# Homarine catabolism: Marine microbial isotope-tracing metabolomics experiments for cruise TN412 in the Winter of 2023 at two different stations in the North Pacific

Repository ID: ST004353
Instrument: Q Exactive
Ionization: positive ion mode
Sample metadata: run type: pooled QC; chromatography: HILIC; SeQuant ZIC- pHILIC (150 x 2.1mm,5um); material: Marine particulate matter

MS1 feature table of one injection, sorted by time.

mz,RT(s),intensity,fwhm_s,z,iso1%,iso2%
129.957,560,5.7e4,4,-,-,-
97.076,560,5.1e4,5,-,-,-
380.900,560,5.0e4,12,-,-,-
252.928,560,4.7e4,13,-,-,-
316.188,560,4.7e4,10,-,-,-
163.075,560,4.7e4,19,-,-,-
127.087,560,3.9e4,12,-,-,-
383.218,560,3.8e4,20,-,-,-
76.076,560,3.6e4,6,-,-,-
119.084,560,2.7e4,14,-,-,-
130.050,560,2.7e4,15,-,-,-
113.071,560,2.5e4,11,-,-,-
360.324,560,2.4e4,8,-,-,-
130.086,562,7.5e4,14,-,-,-
232.127,562,3.5e4,8,-,-,-
60.058,562,3.0e4,21,-,-,-
199.181,563,3.2e4,17,-,-,-
123.056,563,2.6e4,13,-,-,-
60.045,563,7.2e4,28,-,-,-
228.134,563,6.1e4,15,-,-,-
168.066,563,3.0e4,9,-,-,-
198.124,564,1.2e5,14,-,-,-
134.081,564,3.4e4,30,-,-,-
208.139,564,3.3e4,8,-,-,-
359.964,564,3.0e4,15,-,-,-
159.030,564,2.9e4,64,-,-,-
186.185,564,2.7e4,13,-,-,-
164.149,564,2.7e4,12,-,-,-
209.142,565,1.2e5,12,-,-,-
127.050,565,4.3e4,12,-,-,-
105.043,565,3.0e4,35,-,-,-
140.959,565,2.3e4,8,-,-,-
165.152,566,8.0e4,11,-,-,-
268.796,566,3.6e4,5,-,-,-
187.108,566,3.2e4,25,-,-,-
338.056,566,2.6e4,12,-,-,-
337.983,567,1.1e5,10,-,-,-
439.891,567,6.1e4,10,-,-,-
437.893,567,4.7e4,11,-,-,-
541.799,567,4.5e4,10,-,-,-
109.076,567,3.8e4,36,-,-,-
209.148,567,3.7e4,13,-,-,-
154.134,567,3.1e4,10,-,-,-
230.916,567,2.7e4,9,-,-,-
142.123,567,2.5e4,5,-,-,-
129.077,568,3.8e4,20,-,-,-
145.986,568,2.4e4,10,-,-,-
335.986,569,1.0e5,11,-,-,-
332.710,569,6.9e4,10,-,-,-
330.712,569,6.2e4,9,-,-,-
72.045,569,2.6e4,11,-,-,-
60.064,570,8.4e4,103,-,-,-
228.804,570,6.0e4,10,-,-,-
441.889,570,4.2e4,10,-,-,-
226.805,570,3.9e4,8,-,-,-
543.797,570,3.7e4,10,-,-,-
156.991,570,2.6e4,14,-,-,-
153.091,570,2.5e4,9,-,-,-
240.109,571,7.3e4,12,-,-,-
195.088,571,3.8e4,123,-,-,-
230.801,571,3.5e4,14,-,-,-
166.097,571,2.7e4,29,-,-,-
178.107,572,8.6e4,11,-,-,-
224.095,572,5.0e4,17,-,-,-
182.067,572,4.0e4,16,-,-,-
322.799,572,3.8e4,25,-,-,-
95.019,572,3.1e4,56,-,-,-
146.081,573,1.1e5,16,-,-,-
518.702,573,4.5e4,23,-,-,-
222.112,573,3.8e4,17,-,-,-
257.267,573,2.9e4,41,-,-,-
151.097,573,2.8e4,27,-,-,-
167.922,574,6.6e4,10,-,-,-
245.096,574,3.4e4,29,-,-,-
226.075,574,3.3e4,18,-,-,-
60.058,574,3.2e4,12,-,-,-
156.079,574,2.7e4,8,-,-,-
66.035,574,2.6e4,26,-,-,-
97.017,575,3.8e4,23,-,-,-
615.654,575,3.7e4,23,-,-,-
313.847,575,2.6e4,12,-,-,-
114.987,576,9.2e4,7,-,-,-
223.064,576,7.0e4,13,-,-,-
442.192,576,6.0e4,10,-,-,-
317.843,576,5.7e4,20,-,-,-
315.846,576,5.3e4,23,-,-,-
504.796,576,3.8e4,17,-,-,-
189.098,576,2.5e4,4,-,-,-
340.348,577,3.3e4,29,-,-,-
108.081,577,2.7e4,9,-,-,-
189.123,577,2.6e4,10,-,-,-
314.886,577,2.3e4,8,-,-,-
170.118,578,8.7e4,12,-,-,-
414.796,578,2.5e4,4,-,-,-
116.985,580,1.0e5,15,-,-,-
80.050,580,8.5e4,47,-,-,-
508.792,580,8.0e4,15,-,-,-
603.746,580,7.4e4,15,-,-,-
112.062,580,6.8e4,6,-,-,-
121.940,580,4.4e4,11,-,-,-
119.942,580,4.0e4,23,-,-,-
355.369,580,3.7e4,22,-,-,-
213.123,580,2.8e4,13,-,-,-
84.045,580,2.5e4,12,-,-,-
244.191,580,2.4e4,10,-,-,-
158.118,581,1.8e5,12,-,-,-
114.987,581,1.1e5,11,-,-,-
60.064,581,8.6e4,9,-,-,-
115.123,581,6.9e4,50,-,-,-
175.058,581,6.9e4,11,-,-,-
312.888,581,6.8e4,17,-,-,-
152.047,581,4.7e4,43,-,-,-
343.296,581,4.4e4,70,-,-,-
609.740,581,3.6e4,15,-,-,-
105.045,581,3.5e4,36,-,-,-
60.057,581,2.5e4,11,-,-,-
96.056,581,2.5e4,31,-,-,-
506.794,582,6.2e4,16,-,-,-
612.697,582,5.3e4,20,-,-,-
192.123,582,4.5e4,9,-,-,-
436.144,582,3.9e4,8,-,-,-
121.088,582,3.4e4,13,-,-,-
97.040,582,3.3e4,35,-,-,-
356.067,582,3.2e4,15,-,-,-
228.123,582,2.6e4,59,-,-,-
411.109,582,2.5e4,11,-,-,-
207.069,583,1.0e5,11,-,-,-
75.100,583,7.6e4,29,-,-,-
93.045,583,6.1e4,10,-,-,-
313.143,583,5.1e4,96,-,-,-
183.161,583,4.7e4,44,-,-,-
114.055,583,4.7e4,12,-,-,-
414.120,583,4.5e4,15,-,-,-
516.704,583,4.0e4,25,-,-,-
617.653,583,3.7e4,22,-,-,-
145.050,583,3.3e4,11,-,-,-
123.056,583,3.0e4,38,-,-,-
265.177,583,2.9e4,17,-,-,-
236.113,583,2.7e4,16,-,-,-
121.040,584,1.2e5,10,-,-,-
605.744,584,9.8e4,15,-,-,-
93.022,584,7.9e4,45,-,-,-
310.890,584,6.6e4,14,-,-,-
610.699,584,6.4e4,20,-,-,-
511.749,584,6.2e4,20,-,-,-
117.068,584,6.2e4,11,-,-,-
513.747,584,5.5e4,21,-,-,-
608.701,584,5.2e4,18,-,-,-
233.112,584,4.2e4,39,-,-,-
509.751,584,3.9e4,23,-,-,-
601.748,584,3.4e4,16,-,-,-
409.840,584,2.7e4,12,-,-,-
167.107,584,2.5e4,24,-,-,-
122.085,585,2.4e5,12,-,-,-
162.076,585,1.5e5,18,-,-,-
366.051,585,1.4e5,13,-,-,-
194.118,585,1.4e5,218,-,-,-
607.742,585,6.7e4,17,-,-,-
213.094,585,5.5e4,30,-,-,-
121.081,585,4.0e4,10,-,-,-
515.745,585,3.7e4,17,-,-,-
492.324,585,3.4e4,24,-,-,-
510.790,586,4.4e4,13,-,-,-
108.091,586,3.0e4,17,-,-,-
310.310,586,2.7e4,25,-,-,-
142.123,587,3.0e4,19,-,-,-
226.053,587,2.7e4,33,-,-,-
107.085,587,2.6e4,27,-,-,-
155.107,587,2.4e4,14,-,-,-
198.113,587,2.4e4,20,-,-,-
613.657,588,3.8e4,20,-,-,-
284.099,589,6.4e4,12,-,-,-
225.079,589,5.8e4,10,-,-,-
167.922,590,5.6e4,20,-,-,-
521.660,590,2.7e4,13,-,-,-
198.089,590,6.6e4,11,-,-,-
126.053,590,4.9e4,21,-,-,-
166.098,590,2.9e4,31,-,-,-
69.045,590,2.5e4,32,-,-,-
226.806,591,3.2e4,11,-,-,-
60.058,591,3.1e4,7,-,-,-
325.756,591,3.0e4,7,-,-,-
175.108,591,2.4e4,17,-,-,-
228.804,592,6.9e4,12,-,-,-
165.924,592,5.2e4,20,-,-,-
120.066,592,5.0e4,16,-,-,-
437.893,592,4.3e4,17,-,-,-
187.144,592,4.0e4,38,-,-,-
199.181,592,2.8e4,14,-,-,-
327.754,592,2.5e4,7,-,-,-
332.710,593,7.8e4,10,-,-,-
439.891,593,7.6e4,13,-,-,-
95.050,593,6.9e4,124,-,-,-
186.113,593,6.0e4,12,-,-,-
330.712,593,5.8e4,13,-,-,-
144.102,594,1.6e5,14,-,-,-
313.996,594,6.3e4,15,-,-,-
178.108,594,3.8e4,14,-,-,-
230.802,594,3.6e4,13,-,-,-
234.134,594,3.1e4,22,-,-,-
340.349,594,3.0e4,9,-,-,-
337.983,595,1.3e5,21,-,-,-
441.889,595,3.5e4,14,-,-,-
543.797,595,3.5e4,15,-,-,-
154.072,596,1.7e5,11,-,-,-
335.986,596,1.1e5,22,-,-,-
541.799,596,3.7e4,10,-,-,-
416.178,597,8.8e4,21,-,-,-
179.074,597,7.1e4,12,-,-,-
198.124,597,2.6e4,21,-,-,-
216.096,597,2.3e4,7,-,-,-
139.018,598,1.2e5,134,-,-,-
224.128,598,2.4e4,7,-,-,-
166.888,599,3.8e4,15,-,-,-
170.027,599,2.8e4,24,-,-,-
438.160,600,1.8e5,11,1,14,-
109.081,600,9.3e4,11,-,-,-
236.073,600,9.2e4,28,-,-,-
152.074,600,7.0e4,12,-,-,-
213.124,600,4.0e4,10,-,-,-
270.854,600,3.3e4,8,-,-,-
188.140,600,3.1e4,6,-,-,-
232.860,600,3.0e4,8,-,-,-
92.071,600,2.9e4,10,-,-,-
230.862,600,2.9e4,10,-,-,-
182.094,601,1.3e5,12,-,-,-
341.104,601,8.9e4,23,-,-,-
193.095,601,8.1e4,20,-,-,-
268.796,601,3.6e4,9,-,-,-
357.967,601,3.1e4,13,-,-,-
405.199,601,2.6e4,12,-,-,-
177.058,601,2.5e4,14,-,-,-
294.952,602,1.9e5,24,-,-,-
316.189,602,3.6e4,28,-,-,-
164.067,602,3.6e4,29,-,-,-
354.994,602,3.6e4,12,-,-,-
219.048,602,3.4e4,37,-,-,-
272.852,602,3.3e4,9,-,-,-
131.118,602,2.9e4,18,-,-,-
236.113,602,2.9e4,9,-,-,-
303.155,602,2.8e4,9,-,-,-
139.988,602,2.8e4,7,-,-,-
172.133,603,4.4e4,24,-,-,-
95.019,603,3.1e4,13,-,-,-
62.982,604,2.3e5,16,-,-,-
161.063,604,1.6e5,11,-,-,-
144.928,604,9.2e4,13,-,-,-
123.041,604,8.6e4,43,-,-,-
138.974,604,4.2e4,9,-,-,-
164.890,604,4.1e4,14,-,-,-
359.965,604,3.4e4,10,-,-,-
336.826,604,2.9e4,6,-,-,-
234.918,605,9.8e4,10,-,-,-
212.033,605,9.0e4,13,-,-,-
168.946,605,7.8e4,13,-,-,-
250.051,605,7.2e4,23,-,-,-
274.910,605,3.9e4,11,-,-,-
112.421,605,2.6e4,7,-,-,-
166.975,606,5.8e4,9,-,-,-
162.929,606,4.8e4,13,-,-,-
315.301,606,2.9e4,8,-,-,-
186.944,606,2.9e4,9,-,-,-
122.097,606,2.8e4,28,-,-,-
252.025,606,2.8e4,18,-,-,-
202.922,606,5.0e4,13,-,-,-
256.059,606,4.7e4,14,-,-,-
89.108,606,4.6e4,20,-,-,-
144.079,606,4.0e4,8,-,-,-
227.163,606,2.9e4,19,-,-,-
134.106,607,6.0e4,13,-,-,-
127.050,607,5.6e4,6,-,-,-
272.134,607,4.3e4,17,-,-,-
96.958,607,2.5e4,12,-,-,-
488.177,608,4.4e4,9,-,-,-
445.165,608,3.6e4,20,-,-,-
399.109,609,6.0e4,23,-,-,-
154.086,609,2.9e4,15,-,-,-
133.099,610,1.6e5,12,-,-,-
97.992,610,1.5e5,34,-,-,-
230.917,610,3.5e4,11,-,-,-
309.041,611,2.3e5,39,-,-,-
354.051,611,2.3e5,35,-,-,-
312.041,611,1.5e5,31,-,-,-
151.042,611,9.1e4,11,-,-,-
353.936,611,9.0e4,28,-,-,-
286.120,611,8.6e4,11,-,-,-
284.295,611,6.2e4,33,-,-,-
110.072,611,4.8e4,36,-,-,-
245.186,611,4.1e4,17,-,-,-
245.096,611,3.4e4,37,-,-,-
226.180,611,3.3e4,7,-,-,-
69.045,611,3.3e4,6,-,-,-
238.111,611,3.0e4,8,-,-,-
112.421,611,2.5e4,5,-,-,-
151.097,611,2.5e4,13,-,-,-
60.064,612,1.2e5,51,-,-,-
96.081,612,7.4e4,31,-,-,-
112.062,612,6.2e4,16,-,-,-
140.959,612,5.3e4,7,-,-,-
354.099,612,4.8e4,14,-,-,-
172.097,612,3.1e4,37,-,-,-
355.369,612,2.6e4,11,-,-,-
153.031,612,2.5e4,6,-,-,-
255.107,612,2.4e4,8,-,-,-
75.100,613,6.9e4,38,-,-,-
324.077,613,5.9e4,10,-,-,-
395.941,613,3.0e4,12,-,-,-
165.055,614,9.5e4,15,-,-,-
188.092,614,7.0e4,11,-,-,-
217.089,614,5.9e4,30,-,-,-
138.906,614,5.7e4,21,-,-,-
351.991,614,5.5e4,8,-,-,-
143.040,614,5.4e4,111,-,-,-
148.035,614,4.4e4,22,-,-,-
196.865,614,3.9e4,14,-,-,-
184.073,614,3.0e4,4,-,-,-
118.050,614,2.9e4,5,-,-,-
82.946,615,1.9e5,17,-,-,-
256.264,615,1.7e5,80,-,-,-
292.036,615,1.6e5,14,-,-,-
119.069,615,1.4e5,226,-,-,-
257.153,615,7.8e4,7,-,-,-
294.032,615,7.4e4,11,-,-,-
100.040,615,7.0e4,14,-,-,-
259.148,615,6.9e4,8,-,-,-
226.108,615,6.0e4,22,-,-,-
198.862,615,4.5e4,14,-,-,-
140.904,615,4.2e4,12,-,-,-
223.097,615,3.9e4,122,-,-,-
215.050,615,3.2e4,9,-,-,-
109.102,615,3.1e4,61,-,-,-
136.076,616,1.3e5,16,-,-,-
349.994,616,7.7e4,12,-,-,-
244.118,616,7.2e4,24,-,-,-
148.043,616,7.1e4,13,-,-,-
211.094,616,4.2e4,7,-,-,-
409.950,616,4.1e4,10,-,-,-
226.045,616,4.1e4,11,-,-,-
89.035,616,4.0e4,14,-,-,-
254.824,616,3.6e4,8,-,-,-
315.158,616,3.5e4,15,-,-,-
176.128,617,7.1e4,16,-,-,-
165.114,617,4.2e4,18,-,-,-
77.039,617,4.0e4,81,-,-,-
141.113,617,3.5e4,18,-,-,-
153.139,617,3.2e4,58,-,-,-
123.044,617,5.8e4,15,-,-,-
158.081,617,4.3e4,18,-,-,-
251.985,618,6.9e4,32,-,-,-
99.092,618,3.3e4,5,-,-,-
170.027,618,2.5e4,13,-,-,-
124.039,619,4.4e4,11,-,-,-
268.079,619,4.2e4,7,-,-,-
260.113,619,3.9e4,5,-,-,-
720.980,619,3.5e4,5,-,-,-
96.089,620,2.4e5,72,-,-,-
241.004,620,5.5e4,26,-,-,-
279.159,620,4.9e4,40,-,-,-
189.123,620,4.6e4,28,-,-,-
60.058,620,4.2e4,27,-,-,-
256.821,620,3.9e4,13,-,-,-
119.050,620,3.6e4,15,-,-,-
112.051,620,3.4e4,16,-,-,-
720.020,621,8.4e4,16,-,-,-
236.113,621,3.7e4,13,-,-,-
168.052,622,1.3e5,11,-,-,-
200.981,622,1.2e5,17,-,-,-
233.124,622,6.5e4,11,-,-,-
210.058,622,5.1e4,81,-,-,-
392.288,622,4.8e4,33,-,-,-
96.045,622,4.6e4,16,-,-,-
159.031,622,4.1e4,37,-,-,-
722.977,622,4.0e4,10,-,-,-
195.088,622,4.0e4,10,-,-,-
106.066,622,3.1e4,9,-,-,-
219.047,622,3.0e4,15,-,-,-
180.077,623,9.0e4,13,-,-,-
257.267,623,3.5e4,42,-,-,-
117.066,623,3.3e4,18,-,-,-
87.056,623,2.5e4,13,-,-,-
163.116,624,1.9e5,16,-,-,-
213.094,624,1.1e5,50,-,-,-
93.022,624,8.7e4,18,-,-,-
138.058,624,7.5e4,11,-,-,-
290.269,624,4.8e4,29,-,-,-
73.029,624,4.7e4,10,-,-,-
163.039,624,3.9e4,9,-,-,-
227.163,624,3.1e4,15,-,-,-
166.097,624,2.9e4,8,-,-,-
224.128,624,2.4e4,7,-,-,-
63.027,625,2.4e5,12,-,-,-
93.070,625,1.3e5,213,-,-,-
178.123,625,1.0e5,43,-,-,-
223.063,625,8.7e4,9,-,-,-
134.641,625,4.8e4,9,-,-,-
135.456,625,4.5e4,11,-,-,-
167.154,625,4.0e4,10,-,-,-
114.055,625,3.1e4,8,-,-,-
187.144,625,2.9e4,21,-,-,-
161.100,625,2.7e4,7,-,-,-
